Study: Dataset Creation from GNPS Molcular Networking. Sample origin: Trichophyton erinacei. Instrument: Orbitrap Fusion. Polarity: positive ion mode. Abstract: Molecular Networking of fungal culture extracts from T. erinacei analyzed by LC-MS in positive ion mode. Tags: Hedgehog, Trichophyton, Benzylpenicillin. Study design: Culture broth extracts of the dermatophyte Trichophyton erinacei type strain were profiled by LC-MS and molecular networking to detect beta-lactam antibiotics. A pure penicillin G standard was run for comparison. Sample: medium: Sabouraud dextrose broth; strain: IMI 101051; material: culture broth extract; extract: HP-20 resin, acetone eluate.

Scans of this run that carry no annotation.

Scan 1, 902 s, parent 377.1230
243.159; 100%
244.111; 17%
359.087; 14%

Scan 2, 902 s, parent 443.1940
243.098; 31%
295.060; 14%
298.204; 9%
311.056; 9%
323.064; 21%
329.995; 9%
341.129; 57%
342.055; 21%
356.088; 15%
359.178; 52%
360.097; 20%
396.249; 17%
397.158; 19%
398.226; 17%
400.072; 26%
411.927; 9%
414.219; 15%
415.159; 25%
416.213; 31%
424.207; 26%
425.200; 100%
426.164; 35%

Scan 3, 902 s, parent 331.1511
197.122; 16%
238.991; 7%
257.128; 21%
275.125; 100%
303.084; 28%
313.128; 7%

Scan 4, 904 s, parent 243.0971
172.042; 100%
173.044; 13%
198.097; 77%
199.048; 11%
200.057; 72%
201.121; 12%
216.092; 14%
226.032; 23%

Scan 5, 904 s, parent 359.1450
209.991; 11%
243.056; 100%
244.063; 29%
245.249; 9%
257.035; 10%
271.022; 10%
280.119; 9%
281.265; 24%
311.215; 9%
312.180; 32%
313.087; 18%
314.109; 23%
315.092; 11%
316.117; 83%
317.130; 25%
330.213; 40%
331.168; 77%
332.082; 21%
333.056; 10%
340.345; 21%
341.174; 59%
342.142; 32%

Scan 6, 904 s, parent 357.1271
198.081; 5%
199.116; 4%
213.954; 5%
215.071; 6%
217.934; 4%
243.079; 7%
258.129; 6%
274.274; 8%
283.139; 9%
299.028; 5%
311.151; 27%
312.144; 26%
313.146; 14%
315.255; 12%
316.111; 8%
325.065; 5%
329.128; 100%
330.201; 8%
339.199; 35%
340.077; 27%

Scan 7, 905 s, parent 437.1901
267.069; 8%
278.075; 10%
306.094; 10%
307.099; 10%
324.113; 14%
339.139; 14%
362.026; 9%
367.173; 9%
377.892; 12%
378.999; 10%
380.113; 11%
390.166; 17%
391.202; 24%
392.261; 43%
393.087; 21%
394.041; 11%
408.272; 18%
409.126; 63%
410.189; 28%
418.219; 36%
419.217; 100%
420.153; 53%

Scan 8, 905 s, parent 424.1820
376.131; 100%
377.136; 20%
406.057; 27%
407.267; 10%

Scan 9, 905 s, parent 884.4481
488.214; 5%
556.386; 8%
573.212; 5%
601.286; 11%
669.268; 8%
686.362; 6%
696.336; 5%
714.372; 21%
715.345; 4%
743.384; 5%
753.328; 15%
754.304; 4%
770.321; 4%
771.387; 36%
772.379; 4%
782.451; 5%
839.507; 8%
855.418; 5%
856.415; 74%
857.459; 20%
866.436; 100%
867.426; 36%

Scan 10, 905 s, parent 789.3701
318.104; 5%
460.230; 5%
488.268; 13%
489.220; 5%
573.303; 29%
574.314; 17%
583.315; 8%
601.309; 100%
602.276; 29%

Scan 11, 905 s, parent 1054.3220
550.928; 18%
617.410; 16%
623.950; 15%
753.287; 14%
866.246; 19%
867.446; 16%
883.636; 15%
923.285; 27%
1001.174; 22%
1003.218; 14%
1010.432; 19%
1011.293; 21%
1017.304; 27%
1018.238; 43%
1021.342; 14%
1023.534; 16%
1025.452; 20%
1026.404; 28%
1027.412; 33%
1035.210; 50%
1036.329; 100%
1037.321; 76%

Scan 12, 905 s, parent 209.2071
69.050; 7%
83.046; 5%
84.056; 4%
98.097; 6%
110.079; 91%
126.097; 4%
138.164; 17%
139.123; 7%
140.186; 11%
141.124; 10%
153.077; 12%
154.076; 6%
164.095; 5%
167.124; 9%
181.203; 100%
182.194; 6%
190.161; 4%

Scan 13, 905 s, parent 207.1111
71.959; 8%
136.058; 48%
137.968; 41%
139.049; 16%
151.016; 5%
154.086; 4%
179.206; 7%
189.085; 100%
190.026; 5%

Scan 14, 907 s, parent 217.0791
70.008; 7%
116.083; 6%
126.003; 5%
128.052; 26%
129.050; 16%
143.054; 28%
145.013; 4%
154.014; 6%
156.061; 48%
171.059; 100%
172.058; 26%
189.049; 37%
190.012; 4%
199.058; 26%

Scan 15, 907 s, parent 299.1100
207.038; 18%
253.092; 100%
254.011; 17%

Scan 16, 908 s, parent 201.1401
97.083; 19%
98.048; 6%
105.048; 100%
106.073; 8%
110.040; 20%
173.074; 9%
183.089; 8%

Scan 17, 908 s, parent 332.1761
219.081; 28%
220.161; 14%
232.981; 11%
257.108; 55%
273.169; 14%
274.034; 14%
275.054; 23%
277.244; 11%
285.087; 11%
286.093; 15%
287.023; 58%
288.065; 17%
289.076; 33%
290.006; 16%
291.199; 17%
296.106; 11%
303.207; 50%
304.131; 53%
305.114; 28%
313.176; 45%
314.158; 76%
315.170; 100%

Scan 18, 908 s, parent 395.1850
348.231; 4%
349.176; 7%
350.133; 11%
352.073; 5%
366.318; 17%
367.185; 100%
368.092; 7%
376.161; 11%
377.185; 18%
378.193; 8%

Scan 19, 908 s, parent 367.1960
235.098; 18%
236.096; 19%
251.047; 15%
253.073; 33%
254.109; 19%
255.140; 15%
262.183; 25%
263.096; 25%
266.990; 22%
281.119; 30%
282.039; 46%
310.973; 13%
320.170; 12%
321.091; 21%
322.173; 27%
323.039; 15%
324.272; 15%
326.256; 33%
338.144; 27%
348.149; 39%
349.155; 79%
350.118; 100%

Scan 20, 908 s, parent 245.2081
87.063; 15%
132.138; 47%
172.041; 6%
190.172; 12%
192.123; 6%
199.236; 66%
218.127; 35%
224.956; 8%
227.216; 100%
228.141; 15%
229.217; 14%
231.003; 7%
235.260; 5%
241.107; 20%

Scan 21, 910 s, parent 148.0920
105.135; 100%
106.121; 10%
119.094; 5%
130.120; 24%
131.148; 27%

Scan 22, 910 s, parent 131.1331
91.040; 35%
103.045; 100%
104.017; 6%
116.149; 15%

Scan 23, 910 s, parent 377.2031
148.089; 8%
166.146; 6%
184.040; 11%
228.070; 4%
230.109; 50%
230.977; 6%
243.106; 12%
245.070; 5%
275.074; 4%
289.129; 100%
290.131; 21%
291.046; 7%
329.138; 19%
330.199; 10%
331.242; 5%
341.190; 29%
342.185; 8%
349.217; 17%
359.118; 78%
360.139; 23%

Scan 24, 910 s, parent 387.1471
228.086; 16%
257.227; 12%
272.042; 10%
299.134; 13%
314.110; 17%
315.077; 11%
324.109; 16%
325.156; 10%
327.243; 16%
339.111; 26%
340.194; 41%
341.165; 39%
342.161; 40%
343.158; 13%
344.206; 13%
357.199; 10%
358.171; 69%
359.104; 74%
360.096; 35%
368.205; 53%
369.180; 100%
370.191; 40%

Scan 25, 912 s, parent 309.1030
211.078; 13%
235.103; 5%
250.065; 20%
251.059; 6%
253.075; 6%
263.040; 28%
264.049; 6%
276.020; 4%
278.126; 27%
279.098; 17%
280.140; 8%
281.052; 100%
281.980; 27%
291.083; 27%
291.980; 7%

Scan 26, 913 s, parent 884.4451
488.188; 6%
556.234; 8%
567.356; 7%
601.293; 27%
669.345; 13%
686.325; 7%
696.312; 13%
714.373; 35%
715.294; 9%
753.354; 17%
754.403; 5%
755.413; 5%
770.344; 17%
771.385; 45%
772.340; 9%
782.388; 9%
839.376; 9%
855.410; 5%
856.467; 100%
857.455; 30%
866.416; 100%
867.417; 33%

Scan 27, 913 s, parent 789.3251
431.176; 7%
460.322; 4%
488.174; 16%
573.337; 40%
574.317; 15%
583.233; 9%
601.308; 100%
602.279; 29%
771.040; 4%

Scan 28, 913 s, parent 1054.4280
396.105; 18%
609.221; 24%
754.313; 18%
771.261; 25%
810.090; 17%
834.787; 16%
889.426; 16%
903.411; 17%
904.378; 18%
906.243; 17%
983.303; 20%
987.499; 18%
988.526; 18%
1000.415; 27%
1011.130; 24%
1018.362; 17%
1019.315; 25%
1026.426; 47%
1027.526; 18%
1035.480; 66%
1036.318; 100%
1037.261; 55%

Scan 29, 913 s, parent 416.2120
249.987; 7%
256.168; 7%
259.078; 10%
302.094; 8%
303.084; 10%
327.092; 8%
342.113; 12%
343.165; 7%
355.186; 9%
357.142; 8%
369.158; 31%
370.201; 26%
371.131; 26%
372.096; 16%
373.162; 13%
380.208; 9%
387.132; 75%
388.139; 85%
389.172; 39%
397.188; 71%
398.242; 100%
399.226; 46%

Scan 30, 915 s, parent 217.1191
69.955; 8%
102.040; 5%
116.063; 8%
128.088; 33%
128.996; 18%
143.039; 24%
145.076; 4%
156.004; 45%
171.070; 100%
172.000; 25%
189.043; 39%
190.022; 7%
199.059; 28%
200.012; 6%

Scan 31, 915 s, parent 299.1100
207.033; 15%
253.056; 100%
254.053; 14%

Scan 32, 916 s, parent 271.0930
155.946; 7%
160.032; 5%
225.148; 4%
229.061; 10%
253.077; 100%
254.038; 16%

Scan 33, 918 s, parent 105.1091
77.035; 10%
79.058; 100%

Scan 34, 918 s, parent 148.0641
105.114; 100%
106.097; 9%
119.067; 7%
120.080; 8%
130.112; 32%
131.010; 18%

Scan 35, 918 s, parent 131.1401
92.011; 4%
103.055; 100%
115.096; 8%
117.038; 7%

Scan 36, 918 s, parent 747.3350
436.309; 8%
519.142; 6%
531.159; 7%
556.180; 5%
577.242; 6%
634.252; 15%
635.212; 10%
649.416; 17%
650.304; 30%
651.277; 9%
691.352; 6%
701.064; 7%
702.353; 5%
703.259; 5%
711.188; 8%
718.303; 10%
719.333; 100%
720.270; 23%
721.098; 6%
728.175; 10%
729.305; 36%
730.245; 10%

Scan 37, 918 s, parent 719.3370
408.248; 5%
436.250; 16%
554.256; 7%
606.330; 13%
622.291; 12%
648.345; 7%
650.312; 100%
651.290; 27%
691.386; 10%
701.261; 15%

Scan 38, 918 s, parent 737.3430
266.035; 8%
380.131; 14%
385.253; 15%
436.431; 17%
437.339; 17%
466.347; 9%
467.125; 46%
468.212; 18%
480.232; 9%
482.200; 13%
506.368; 9%
522.227; 14%
549.234; 10%
550.315; 100%
551.187; 26%
607.431; 8%
624.305; 11%
652.255; 12%
663.240; 19%
668.347; 7%
719.420; 12%
720.315; 31%

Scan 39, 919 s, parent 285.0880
267.070; 100%
268.066; 24%
285.089; 14%

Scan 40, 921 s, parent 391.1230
277.144; 12%
278.987; 10%
309.079; 6%
310.042; 4%
343.116; 5%
344.158; 10%
345.180; 9%
360.282; 5%
362.139; 22%
363.142; 12%
364.111; 9%
372.153; 22%
373.042; 100%
374.006; 21%

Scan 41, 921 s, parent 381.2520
325.190; 14%
336.104; 7%
337.200; 5%
353.044; 11%
354.210; 8%
363.211; 100%
364.318; 6%

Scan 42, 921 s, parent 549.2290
321.213; 15%
322.153; 7%
377.182; 11%
407.080; 8%
417.172; 11%
418.167; 9%
435.117; 37%
436.135; 21%
437.144; 8%
452.199; 7%
488.157; 6%
502.242; 11%
503.260; 9%
504.262; 21%
512.222; 8%
513.248; 8%
520.241; 67%
521.255; 58%
522.209; 27%
530.256; 26%
531.282; 100%
532.242; 65%

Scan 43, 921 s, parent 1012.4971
677.343; 5%
771.394; 5%
797.378; 6%
842.399; 4%
866.267; 6%
884.447; 9%
899.445; 11%
900.404; 5%
910.456; 4%
967.481; 4%
984.547; 17%
985.653; 8%
994.456; 100%
995.469; 57%

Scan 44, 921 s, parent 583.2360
339.111; 13%
369.019; 18%
438.190; 13%
452.226; 16%
453.131; 12%
468.280; 62%
469.219; 19%
470.245; 20%
471.117; 18%
513.148; 13%
536.087; 14%
537.200; 26%
538.230; 28%
539.222; 33%
547.279; 22%
552.838; 19%
554.203; 67%
555.207; 75%
556.263; 35%
564.297; 100%
565.280; 97%
566.279; 41%

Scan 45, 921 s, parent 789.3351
431.448; 5%
488.249; 5%
573.295; 20%
574.159; 6%
601.312; 100%
602.283; 37%

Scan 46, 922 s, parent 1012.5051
601.354; 5%
797.394; 4%
842.375; 5%
881.441; 9%
884.462; 9%
885.466; 4%
899.451; 12%
941.467; 4%
967.365; 5%
984.490; 15%
985.397; 7%
994.439; 100%
995.425; 41%

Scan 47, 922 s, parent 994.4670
449.177; 15%
476.190; 14%
506.216; 14%
547.327; 15%
609.238; 13%
676.332; 31%
677.329; 16%
807.392; 20%
846.375; 13%
852.444; 13%
853.437; 15%
866.393; 22%
881.352; 55%
882.409; 24%
923.529; 20%
958.496; 13%
959.455; 14%
965.460; 14%
966.462; 94%
967.497; 33%
976.421; 100%
977.443; 42%

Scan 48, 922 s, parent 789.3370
488.208; 5%
573.306; 24%
574.278; 10%
601.316; 100%
602.306; 30%

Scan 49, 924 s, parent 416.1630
258.058; 9%
259.141; 16%
277.173; 19%
287.138; 20%
302.173; 13%
331.102; 9%
335.404; 10%
357.070; 10%
359.073; 9%
369.154; 13%
370.092; 23%
371.239; 25%
372.064; 16%
373.190; 23%
374.143; 12%
385.000; 18%
387.182; 72%
388.154; 95%
389.164; 25%
397.184; 78%
398.199; 100%
399.210; 45%

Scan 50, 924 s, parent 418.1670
181.112; 12%
231.179; 15%
239.969; 13%
259.132; 12%
260.137; 17%
268.057; 19%
287.243; 16%
331.231; 16%
357.179; 12%
361.182; 15%
363.136; 14%
371.196; 40%
372.214; 85%
373.190; 32%
374.140; 24%
375.127; 14%
389.156; 100%
390.157; 66%
391.199; 27%
399.173; 93%
400.123; 78%
401.166; 23%

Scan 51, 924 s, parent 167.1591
70.979; 14%
93.131; 6%
95.055; 12%
107.112; 14%
121.086; 8%
123.166; 7%
149.139; 100%

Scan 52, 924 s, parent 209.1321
68.017; 7%
86.101; 47%
125.026; 7%
136.130; 8%
139.098; 9%
149.157; 35%
150.148; 9%
151.198; 6%
153.046; 10%
154.121; 7%
163.067; 29%
164.032; 68%
165.019; 23%
166.084; 25%
167.059; 15%
180.129; 21%
181.187; 100%
182.159; 79%
190.080; 18%
191.093; 95%
192.141; 41%
195.008; 8%

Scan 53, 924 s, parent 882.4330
573.254; 6%
599.245; 12%
601.268; 13%
712.308; 22%
769.318; 100%
770.301; 11%
854.406; 35%
855.487; 5%

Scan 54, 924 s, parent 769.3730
282.205; 14%
452.273; 18%
460.274; 19%
461.310; 6%
470.411; 7%
488.218; 54%
489.240; 9%
559.272; 11%
571.329; 37%
572.250; 10%
583.055; 7%
598.324; 7%
599.335; 57%
600.244; 31%
656.277; 12%
672.360; 6%
684.378; 10%
696.388; 9%
712.324; 100%
713.306; 31%
741.419; 17%
752.189; 5%

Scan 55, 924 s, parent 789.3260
431.439; 4%
573.219; 28%
574.231; 11%
601.280; 100%
602.279; 30%

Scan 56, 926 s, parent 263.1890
180.131; 8%
205.116; 10%
206.094; 100%
207.108; 57%
208.101; 13%
217.102; 11%
221.058; 14%
233.133; 5%
234.162; 15%
235.110; 57%
236.054; 19%
245.060; 5%

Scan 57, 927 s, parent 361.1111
150.010; 10%
224.125; 16%
225.081; 56%
243.093; 13%
269.086; 94%
269.891; 7%
287.069; 100%
305.088; 5%
317.175; 33%
343.089; 12%

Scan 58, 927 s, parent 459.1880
132.042; 28%
150.085; 19%
225.140; 11%
269.062; 26%
300.372; 10%
325.157; 9%
326.207; 12%
343.093; 55%
344.195; 15%
385.045; 11%
400.120; 12%
412.217; 15%
413.197; 14%
414.177; 28%
423.189; 21%
429.232; 12%
430.238; 23%
431.341; 48%
432.125; 33%
440.308; 65%
441.229; 100%
442.176; 48%

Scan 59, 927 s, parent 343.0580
106.005; 9%
132.008; 48%
150.048; 60%
182.969; 13%
193.061; 14%
198.120; 6%
224.974; 5%
267.765; 8%
269.058; 100%
270.068; 9%
296.299; 6%
297.201; 10%
298.017; 5%
299.106; 80%
300.100; 17%
302.050; 11%
304.070; 8%
316.269; 14%
325.117; 53%
325.895; 20%
330.127; 9%
331.049; 12%

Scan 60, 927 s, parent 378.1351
247.117; 15%
263.097; 100%
264.062; 19%
281.070; 9%
291.085; 97%
292.119; 21%
307.155; 5%
309.074; 6%
316.085; 28%
317.105; 8%
332.094; 8%
333.151; 9%
334.177; 4%
335.107; 6%
349.105; 7%
350.137; 13%
351.111; 7%
359.196; 9%
360.128; 21%
361.151; 7%

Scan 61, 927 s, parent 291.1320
263.039; 100%
264.031; 11%
281.027; 24%

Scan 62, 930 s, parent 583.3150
350.122; 6%
369.189; 5%
395.185; 8%
407.182; 6%
413.172; 4%
452.238; 11%
454.273; 6%
470.215; 10%
471.284; 5%
480.221; 5%
508.240; 9%
520.226; 15%
521.236; 6%
537.300; 26%
538.275; 17%
555.324; 40%
556.298; 11%
565.315; 100%
566.326; 22%

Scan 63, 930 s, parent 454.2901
341.200; 22%
342.092; 5%
409.314; 7%
425.521; 4%
426.314; 100%
427.273; 18%
436.230; 9%
